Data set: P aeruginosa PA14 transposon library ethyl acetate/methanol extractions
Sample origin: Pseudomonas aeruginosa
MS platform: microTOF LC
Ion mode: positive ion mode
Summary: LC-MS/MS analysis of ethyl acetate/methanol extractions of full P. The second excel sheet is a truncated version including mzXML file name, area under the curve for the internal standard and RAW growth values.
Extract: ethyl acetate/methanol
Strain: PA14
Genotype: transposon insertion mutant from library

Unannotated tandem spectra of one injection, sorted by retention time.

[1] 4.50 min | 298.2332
172.0769,100|159.0705,92|296.2035,60|173.0822,58|158.0615,51|160.0739,37|184.0734,25|146.0621,23|210.0931,21|198.0960,19|183.0695,16|186.0927,14|185.0891,11|129.0570,10

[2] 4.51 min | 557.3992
270.1863,100|272.2030,42|271.1921,41|286.1806,35|288.1994,25|284.2024,14|285.2079,11|287.1815,10|289.2000,10|273.2089,5|212.1006,5|440.2955,4|282.2632,4|290.1997,4

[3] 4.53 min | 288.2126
159.0702,100|175.0643,80|286.1840,53|172.0783,46|186.0849,36|188.0708,27|162.0569,25|160.0723,22|147.0659,18|158.0620,17|184.0768,14|176.0709,14|198.0905,14|200.1076,9

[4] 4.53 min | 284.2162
159.0690,100|186.0611,48|172.0781,39|198.0927,34|184.0752,33|175.0655,32|146.0624,28|160.0764,23|158.0614,19|173.0827,18|188.0686,16|174.0579,13|185.0799,11|212.1075,10

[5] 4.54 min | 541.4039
270.1877,100|272.2026,96|271.1885,16|273.2064,11|185.0847,1|274.2118,1

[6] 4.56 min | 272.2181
159.0707,100|172.0783,71|270.1876,49|184.0778,37|185.0835,19|160.0732,19|173.0825,13|186.0906,11|168.0838,5|158.0618,4|198.0938,3|130.0677,3|174.0886,2|161.0792,2

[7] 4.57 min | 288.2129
159.0696,100|175.0647,46|172.0777,45|162.0565,34|186.0898,34|286.1836,23|160.0715,13|188.0740,12|158.0616,11|176.0688,11|146.0615,8|187.0961,7|173.0816,7|200.1068,7

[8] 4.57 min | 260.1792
175.0657,100|188.0717,54|176.0676,44|258.1519,42|146.0587,28|147.0653,17|187.0593,15|186.0527,15|214.0855,7|130.0724,6|162.0457,6|159.0694,5|168.0806,5

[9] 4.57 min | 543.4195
272.2024,100|270.1873,19|273.2075,14|288.1988,4|274.2045,3|271.1874,2|504.0806,1|186.0902,1|432.9564,1|185.0916,1|199.8472,1

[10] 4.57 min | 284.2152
186.0580,100|175.0631,88|159.0725,45|184.0788,35|147.0710,21|198.0973,17|214.0876,17|188.0768,16|185.0844,15|172.0788,15|162.0536,14|202.0876,13|183.0694,13|146.0657,9

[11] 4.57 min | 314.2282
159.0708,100|160.0778,91|184.0786,75|172.0772,59|174.0586,53|146.0614,37|175.0625,37|186.0891,30|224.1078,27|188.0692,26|158.0613,25|210.0915,24|312.2213,24|170.0656,21

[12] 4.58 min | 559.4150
272.2039,100|288.1979,61|270.1855,28|273.2038,16|289.1970,7|271.1952,6|286.1784,4|274.1866,4|458.9039,3|185.0830,2|290.1884,2|162.0538,2|418.2298,2|250.8999,2

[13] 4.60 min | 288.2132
159.0702,100|175.0650,44|186.0909,41|172.0769,29|162.0575,26|286.1858,16|188.0718,15|158.0623,14|160.0726,10|176.0703,8|173.0836,7|270.1891,6|146.0611,6|147.0708,6

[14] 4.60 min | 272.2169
159.0698,100|270.1855,92|172.0768,75|184.0778,48|185.0850,24|160.0754,22|175.0629,12|168.0854,9|186.0796,7|173.0809,7|146.0611,7|214.1253,6|130.0652,5|198.0912,5

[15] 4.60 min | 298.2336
159.0703,100|172.0757,79|173.0822,36|160.0737,26|296.2010,25|184.0722,10|186.0889,9|210.0921,7|198.0963,6|185.0862,6|183.0690,5|212.1100,5|199.0983,4|187.0935,4

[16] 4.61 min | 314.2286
159.0711,100|184.0748,83|175.0657,59|216.1047,59|188.0692,51|196.0745,47|172.0808,46|158.0653,37|198.0921,35|185.0830,33|162.0539,32|212.1056,32|160.0771,32|176.0659,30

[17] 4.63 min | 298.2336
172.0776,100|159.0698,71|173.0827,19|160.0756,15|296.2000,11|184.0821,8|186.0938,8|210.0926,7|198.0910,6|158.0606,6|199.1033,4|183.0712,4|145.0558,4|174.0884,3

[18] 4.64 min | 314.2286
172.0767,100|159.0692,87|184.0771,45|158.0642,42|198.0936,42|196.0789,33|175.0646,32|162.0555,32|160.0765,24|185.0834,23|216.0998,21|174.0552,21|312.2008,20|186.0963,17

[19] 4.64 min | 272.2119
270.1870,100|186.0596,79|184.0803,68|159.0708,67|172.0794,54|175.0645,36|188.0716,31|185.0817,29|200.0676,17|160.0700,16|147.0663,15|161.0739,15|173.0802,15|146.0653,12

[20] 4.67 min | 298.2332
172.0777,100|159.0703,81|296.2000,30|173.0840,29|160.0745,19|158.0631,16|186.0914,12|184.0770,11|198.0920,10|210.0915,9|185.0808,9|213.1171,7|212.1085,4|183.0657,4

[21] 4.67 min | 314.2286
159.0705,100|184.0774,82|172.0779,74|160.0748,58|158.0616,46|175.0646,45|188.0680,35|296.2066,32|176.0686,29|198.0932,28|146.0624,25|162.0562,24|174.0572,22|216.1049,20

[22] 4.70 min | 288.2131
175.0655,100|286.1860,45|186.0578,44|188.0735,29|146.0610,17|147.0698,17|176.0700,16|187.0612,10|159.0722,10|189.0778,10|174.0590,7|172.0764,5|202.0908,4|200.0762,4

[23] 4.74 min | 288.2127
175.0657,100|286.1852,75|186.0573,54|188.0727,38|146.0622,18|147.0694,16|176.0703,14|159.0682,8|174.0564,7|202.0854,6|189.0773,6|200.0795,5|187.0607,4|172.0754,3

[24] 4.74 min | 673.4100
381.2639,100|315.1096,73|382.2647,68|503.2461,53|527.3187,35|211.1335,32|182.9910,20|302.1228,19|177.0053,17|504.2519,17|169.0493,16|373.1505,15|357.1900,15|179.0207,13

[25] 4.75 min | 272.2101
270.1846,100|159.0674,68|184.0761,49|188.0682,45|172.0753,41|160.0764,31|173.0841,27|186.0693,26|175.0661,20|226.0173,20|176.0653,19|185.0756,19|191.9442,18|130.0656,16

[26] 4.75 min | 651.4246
153.1286,100|171.1391,97|172.1402,33|154.1301,26|135.1230,17|213.0801,16|189.1525,16|153.0561,15|293.1282,14|129.0630,13|257.0965,11|239.0912,10|231.0857,10|97.0664,10

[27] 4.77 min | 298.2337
172.0779,100|159.0704,77|173.0838,25|160.0747,13|184.0767,9|296.2028,9|186.0934,7|198.0936,6|145.0541,5|185.0841,5|158.0622,5|210.0936,5|200.1065,3|199.1017,3

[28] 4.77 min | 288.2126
175.0651,100|286.1835,48|186.0566,42|188.0731,30|176.0684,20|147.0686,18|146.0610,14|202.0875,8|174.0573,7|189.0769,6|187.0580,6|200.0763,4|201.0757,3|159.0687,3

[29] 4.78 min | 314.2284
159.0703,100|172.0766,81|184.0761,49|175.0635,44|188.0709,32|160.0757,25|216.1038,18|158.0639,17|186.0822,16|296.2039,16|185.0817,16|162.0557,15|198.0894,14|176.0701,14

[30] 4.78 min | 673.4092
381.2595,100|315.1049,79|211.1283,30|527.3115,26|503.2545,13|382.2604,12|288.1980,9|295.1478,9|528.3323,9|316.0995,9|366.0429,9|169.0549,8|622.5021,8|161.1385,8

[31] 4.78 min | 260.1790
175.0633,100|186.0566,45|176.0678,41|200.0728,35|147.0695,26|130.0726,22|146.0598,20|188.0652,18|187.0596,16|192.0764,16|107.0518,13|258.1598,13|117.0619,12|158.0626,12

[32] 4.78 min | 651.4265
153.1278,100|171.1397,78|135.1179,17|154.1301,17|239.0951,16|275.1149,14|189.1500,14|69.0703,8|147.0625,8|85.0308,8|129.0607,7|172.1423,7|293.1277,7|286.1745,6

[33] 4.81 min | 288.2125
175.0649,100|186.0564,42|286.1838,35|188.0724,35|146.0614,17|147.0706,13|176.0681,12|189.0784,10|202.0876,7|174.0571,5|187.0609,4|200.0799,3|172.0755,3|162.0570,2

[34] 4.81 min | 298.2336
159.0684,100|172.0771,90|296.2007,60|173.0814,24|184.0753,20|186.0920,16|183.0685,13|185.0846,13|210.0914,11|160.0753,10|211.0985,10|145.0583,7|200.1089,7|175.0661,7

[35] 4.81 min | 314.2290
159.0687,100|172.0774,59|175.0628,45|188.0723,39|162.0562,37|160.0737,28|174.0566,25|296.2000,22|158.0590,20|184.0744,19|176.0682,17|216.1070,17|186.0905,16|183.0673,15

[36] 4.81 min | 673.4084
381.2592,100|315.1049,60|503.2512,41|527.3151,37|382.2634,24|288.1938,19|316.1137,15|211.1309,15|528.3259,13|333.1128,12|247.0684,10|315.2122,9|411.1693,9|519.2628,8

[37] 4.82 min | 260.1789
175.0639,100|176.0734,54|186.0573,48|258.1581,48|147.0695,25|188.0760,23|146.0582,21|200.1089,19|187.0655,17|174.0579,16|198.9564,15|159.0658,12|118.0639,11

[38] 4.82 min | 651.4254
153.1297,100|171.1386,99|135.1184,23|189.1473,20|239.0943,16|172.1404,14|97.0679,12|154.1292,12|111.0483,12|293.1267,11|257.1068,10|129.0527,10|71.0494,9|240.0916,9

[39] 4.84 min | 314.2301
159.0702,100|172.0780,67|158.0627,46|175.0651,45|188.0710,44|198.0950,39|184.0754,29|174.0578,24|296.2017,22|160.0757,22|162.0571,22|146.0603,19|173.0808,16|202.0854,16

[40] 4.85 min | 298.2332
159.0708,100|296.2026,98|172.0768,60|210.0965,36|184.0766,22|198.0938,22|183.0686,21|173.0830,19|160.0750,14|212.1065,14|185.0788,13|224.1022,11|188.0697,10|211.0942,10

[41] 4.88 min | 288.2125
286.1839,100|186.0578,91|175.0654,69|188.0730,25|176.0687,13|146.0627,13|147.0693,11|187.0588,9|189.0764,7|174.0567,6|202.0879,6|200.0721,5|201.0799,5|216.1044,3

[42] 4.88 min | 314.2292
175.0666,100|159.0700,86|188.0725,60|172.0766,52|162.0578,33|174.0583,33|312.2325,30|160.0752,29|198.0936,27|146.0594,27|184.0782,26|202.0873,24|186.0907,22|158.0594,20

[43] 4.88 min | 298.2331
159.0705,100|172.0768,89|184.0782,70|186.0894,41|296.2041,35|185.0865,28|168.0873,20|160.0747,19|212.1056,15|175.0628,14|173.0815,14|198.0892,11|211.1008,9|169.1575,8

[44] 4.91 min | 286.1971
186.0580,100|175.0656,42|188.0717,25|146.0623,12|187.0603,10|202.0896,9|200.0742,9|147.0693,6|189.0770,5|176.0705,5|201.0796,4|174.0577,4|214.0890,3|158.0678,1

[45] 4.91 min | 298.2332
159.0711,100|185.0844,100|184.0791,98|172.0790,84|198.0915,25|186.0943,24|296.2081,19|160.0798,14|199.0977,12|247.0597,12|286.8342,8|201.0669,7|122.8633,7|220.0878,7

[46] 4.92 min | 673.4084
315.1068,100|381.2653,97|503.2467,43|527.3207,37|382.2672,32|333.1183,30|211.1308,28|528.3196,25|316.1245,16|286.1761,14|329.1248,13|504.2630,13|169.0500,12|129.0576,11

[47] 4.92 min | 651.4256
153.1300,100|171.1408,84|135.1187,15|239.0962,13|154.1330,12|111.0460,11|171.0678,8|275.1158,6|85.0297,5|129.0625,5|195.0659,5|293.1256,5|479.1843,4|189.1515,4

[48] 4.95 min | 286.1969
186.0580,100|175.0651,35|188.0737,15|200.0736,13|147.0697,9|187.0607,8|146.0616,8|174.0587,7|176.0694,6|202.0876,5|198.0953,3|201.0826,3|189.0810,2|214.0920,2

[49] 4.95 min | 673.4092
381.2599,100|315.1065,66|503.2485,35|527.3201,27|357.1906,18|382.2694,18|211.1310,17|316.1137,14|129.0576,12|528.3262,12|333.1213,11|187.0578,7|286.1867,7|504.2435,6

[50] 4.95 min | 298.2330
184.0764,100|159.0708,92|172.0792,60|185.0853,52|168.0817,33|296.1997,33|186.0889,21|198.0921,20|173.0858,15|160.0730,11|169.0913,9|170.0614,8|212.1099,8|145.0564,8

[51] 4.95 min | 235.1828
179.1091,100|180.1123,24|123.0504,10|149.0990,9

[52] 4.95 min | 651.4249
153.1295,100|171.1398,81|135.1195,25|189.1475,11|239.0936,8|153.0555,8|154.1323,7|147.0666,7|275.1166,6|172.1413,6|293.1251,6|111.1163,5|257.1013,4|111.0465,4

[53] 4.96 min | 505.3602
153.1281,100|171.1401,52|135.1220,20|154.1295,12|111.0860,12|503.3685,8|95.0880,7|304.9444,7|97.0716,6|260.1731,6|110.1073,6|235.0859,5|86.0352,5|305.1336,5

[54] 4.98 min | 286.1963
186.0573,100|175.0644,41|188.0720,17|174.0578,8|200.0712,8|187.0622,7|146.0616,7|147.0700,6|202.0880,5|201.0818,5|176.0714,3|189.0831,3|192.0643,2|172.0765,2

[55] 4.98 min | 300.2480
298.2196,100|159.0701,48|184.0765,42|185.0859,28|172.0785,27|160.0745,14|168.0830,8|198.0909,7|186.0912,6|173.0838,4|200.1128,2|187.0900,2|214.1264,2|212.1043,2

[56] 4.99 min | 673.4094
381.2585,100|315.1065,45|503.2459,22|527.3214,19|357.1871,17|382.2648,15|211.1375,13|528.3185,11|316.1167,7|85.0271,7|333.1305,5|169.0517,5|544.2945,5|212.1278,4

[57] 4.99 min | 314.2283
312.2303,100|159.0702,97|188.0716,97|175.0673,78|146.0606,61|184.0777,34|198.0916,34|162.0574,32|147.0733,31|172.0757,23|189.0787,20|176.0742,16|202.0901,15|268.1764,15

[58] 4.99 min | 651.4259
153.1297,100|171.1406,75|135.1185,20|172.1454,16|154.1293,16|239.0916,11|293.1254,8|201.0756,8|189.1535,8|153.0562,7|275.1173,7|111.0518,7|323.2534,7|97.0667,7

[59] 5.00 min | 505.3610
153.1293,100|171.1418,68|135.1193,45|93.0693,20|111.0853,17|83.0871,15|97.0638,13|163.1438,11|101.0583,11|107.0852,8|154.1223,8|232.1727,8|108.0901,8|263.0388,7

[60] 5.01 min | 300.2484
298.2188,100|159.0693,54|172.0785,38|184.0784,36|185.0842,22|186.0923,11|160.0762,7|173.0831,7|168.0822,7|198.0910,5|158.0656,3|187.0950,2|214.1252,2|228.1377,2

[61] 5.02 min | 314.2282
175.0651,100|312.2318,94|159.0707,85|172.0781,66|188.0727,49|146.0626,41|198.0964,23|162.0584,18|160.0736,15|184.0745,15|147.0700,15|174.0557,14|199.0996,12|185.0854,11

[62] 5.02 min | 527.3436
357.1907,100|211.1318,88|381.2592,78|187.0591,17|286.1832,15|212.1212,13|382.2671,13|245.1197,12|379.2339,12|146.9973,11|427.2353,11|229.1499,11|358.1873,11|164.0243,10

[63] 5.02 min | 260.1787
175.0671,100|188.0756,24|147.0692,15|146.0628,11|130.0686,9|95.0880,9|158.0633,8|215.1325,8|180.9624,7|186.0510,7|144.0525,7|258.1498,5|174.0671,5|161.0987,5

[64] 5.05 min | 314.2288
175.0647,100|159.0697,70|312.2325,67|188.0722,64|172.0779,51|146.0604,30|174.0578,29|186.0843,21|189.0764,21|162.0585,16|184.0790,14|202.0870,13|147.0702,13|176.0668,13

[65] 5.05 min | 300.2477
298.2181,100|159.0690,32|184.0781,31|185.0863,31|172.0789,28|186.0931,16|160.0738,9|173.0811,6|198.0956,5|168.0788,3|176.0714,3|175.0670,3|183.0690,2|158.0631,2

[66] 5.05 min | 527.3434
381.2624,100|211.1329,71|357.1901,70|187.0575,24|212.1326,16|382.2604,15|169.0497,10|525.3135,10|358.1941,10|227.1019,8|359.1910,8|184.1140,7|353.1481,7|228.1404,7

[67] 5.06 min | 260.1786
175.0637,100|147.0716,46|146.0594,29|188.0778,25|176.0758,22|159.0664,16|216.9874,15|258.1411,15|218.1155,12|130.0658,12|187.0662,10|200.0713,8

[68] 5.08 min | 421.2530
321.1452,100|221.0562,72|146.9814,58|203.0450,29|322.1479,28|291.0070,15|289.0158,14|142.0245,9|241.1834,9|309.0085,9|120.9698,8|307.0174,8|217.1186,7|222.0583,7

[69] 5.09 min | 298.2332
184.0787,100|159.0686,63|185.0844,59|172.0773,55|168.0830,17|186.0923,14|173.0835,12|160.0772,8|198.0897,7|158.0610,4|212.1045,4|228.1383,3|201.1162,3|175.0589,3

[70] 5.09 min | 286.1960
186.0566,100|175.0644,42|147.0672,13|174.0579,12|188.0734,11|202.0870,11|200.0735,8|201.0797,8|146.0607,8|187.0630,6|184.0715,6|176.0680,5|132.0524,4|133.0483,4

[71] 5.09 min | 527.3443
357.1897,100|211.1362,97|381.2627,69|382.2656,21|298.2138,12|358.1860,10|212.1327,10|349.0274,9|146.0557,8|363.2444,8|309.2215,7|98.9802,7|193.1207,7|153.1258,7

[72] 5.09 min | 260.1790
175.0641,100|146.0619,42|258.1573,27|162.9400,18|163.0540,18|201.1131,18|188.0611,17|200.0643,17|147.0665,15|174.0583,14|176.0654,14|186.0561,13|70.0699,12|187.1357,11

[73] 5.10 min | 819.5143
421.2280,100|321.1451,29|422.2332,20|203.0504,17|527.3134,12|423.2386,10|221.0582,9|560.0043,7|419.2606,7|331.1389,6|528.3229,6|315.2073,6|316.2210,6|447.3326,6

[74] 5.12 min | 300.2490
298.2188,100|184.0764,45|172.0778,41|159.0704,39|185.0849,27|186.0906,14|173.0828,10|160.0734,6|198.0940,4|214.1243,3|168.0833,2|146.0619,1|174.0881,1|187.1002,1

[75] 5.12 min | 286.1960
186.0577,100|175.0641,65|188.0712,25|174.0590,13|176.0707,13|187.0627,10|146.0609,10|147.0687,6|200.0799,6|202.0931,5|189.0797,4|170.0994,3|214.0833,3|211.0941,3

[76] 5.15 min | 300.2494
298.2169,100|159.0695,91|172.0762,58|184.0761,51|185.0840,35|173.0832,19|160.0745,14|186.0914,10|168.0792,8|198.0913,8|120.0460,6|174.0932,4|228.1372,4|214.1156,4

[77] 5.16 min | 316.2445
159.0704,100|314.2142,92|175.0644,49|188.0744,37|172.0774,30|186.0918,29|162.0602,23|146.0596,14|298.2202,13|176.0647,13|160.0715,12|173.0835,11|147.0674,10|174.0558,10

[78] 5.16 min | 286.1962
186.0567,100|175.0639,49|188.0700,32|200.0730,14|187.0639,13|147.0645,13|214.0874,12|176.0712,10|146.0588,8|284.3340,6|189.0843,6|184.0703,6|174.0540,5|114.9613,5

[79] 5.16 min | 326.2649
324.2332,100|172.0777,67|198.0925,52|184.0765,27|199.0993,22|173.0842,20|159.0724,18|160.0729,16|185.0762,10|186.0901,9|200.1043,8|228.1398,6|146.0293,5|214.1233,5

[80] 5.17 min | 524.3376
381.2608,100|211.1305,54|357.1904,42|171.1370,30|154.1289,15|153.1308,11|169.0542,10|135.1369,10|433.2359,10|305.1213,9|358.1837,9|201.1112,8|97.0618,7|287.1245,7

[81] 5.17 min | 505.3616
153.1305,100|171.1401,33|135.1191,25|107.0902,10|95.0876,8|172.1420,6|154.1344,6|189.1543,4|97.0698,4|109.1038,3|111.1197,3|503.3523,3|155.1355,2|125.0911,2

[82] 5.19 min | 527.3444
381.2638,100|211.1317,85|357.1902,71|187.0577,13|169.0486,13|382.2648,12|135.1225,6|212.1379,5|358.2006,5|458.9613,4|373.2378,4|136.1172,3|263.1216,3|245.0399,3

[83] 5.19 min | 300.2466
298.2213,100|172.0780,58|184.0755,34|185.0850,30|160.0730,19|175.0664,15|144.0831,14|131.0710,14|159.0723,12|298.3538,12|168.0899,12|245.0998,12|132.0433,12|286.1866,12

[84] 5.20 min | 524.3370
381.2592,100|357.1900,62|211.1333,53|153.1313,28|187.0570,18|129.0575,15|171.1363,15|299.1178,13|305.1335,11|242.1649,9|296.3134,9|358.2019,9|173.0343,9|171.0363,8

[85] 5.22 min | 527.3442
357.1897,100|381.2614,97|211.1324,61|382.2647,16|169.0488,9|358.1951,8|212.1303,7|187.0542,7|359.1878,5|201.0039,5|213.1277,4|209.1177,4|185.0065,4|158.9946,4

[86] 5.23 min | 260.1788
175.0643,100|189.0860,32|176.0696,31|151.1454,19|188.0795,18|258.1931,16|204.1063,13|146.0718,12|186.0703,10

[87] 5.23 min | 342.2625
159.0694,100|340.2336,35|172.0744,24|185.0845,21|160.0743,19|184.0764,19|109.1066,18|199.1017,18|296.2991,18|176.0691,16|146.0641,15|158.0598,15|187.0930,14|174.0507,14

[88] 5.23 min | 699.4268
407.2753,100|503.2478,70|315.1074,63|553.3360,40|408.2828,30|357.2004,29|409.2817,24|211.1294,23|554.3477,16|169.0502,15|219.0209,14|555.3263,13|129.0578,13|697.5729,13

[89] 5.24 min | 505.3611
153.1299,100|171.1413,62|135.1196,30|154.1338,12|111.1167,10|95.0886,10|172.1411,7|93.0725,6|136.1234,5|97.0669,5|107.0877,4|79.0534,3|133.1078,3|321.8693,3

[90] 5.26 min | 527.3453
381.2614,100|211.1297,74|357.1903,63|382.2651,20|169.0444,13|301.1384,11|187.0522,8|358.2002,8|409.1758,7|268.1703,7|227.0924,6|415.2394,6|384.1872,6|85.0272,5

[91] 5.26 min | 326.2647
324.2344,100|172.0772,63|198.0934,43|184.0763,35|173.0824,23|185.0844,18|159.0706,18|160.0766,14|199.0981,12|186.0906,7|211.1055,5|212.1054,5|174.0841,4|171.0675,4
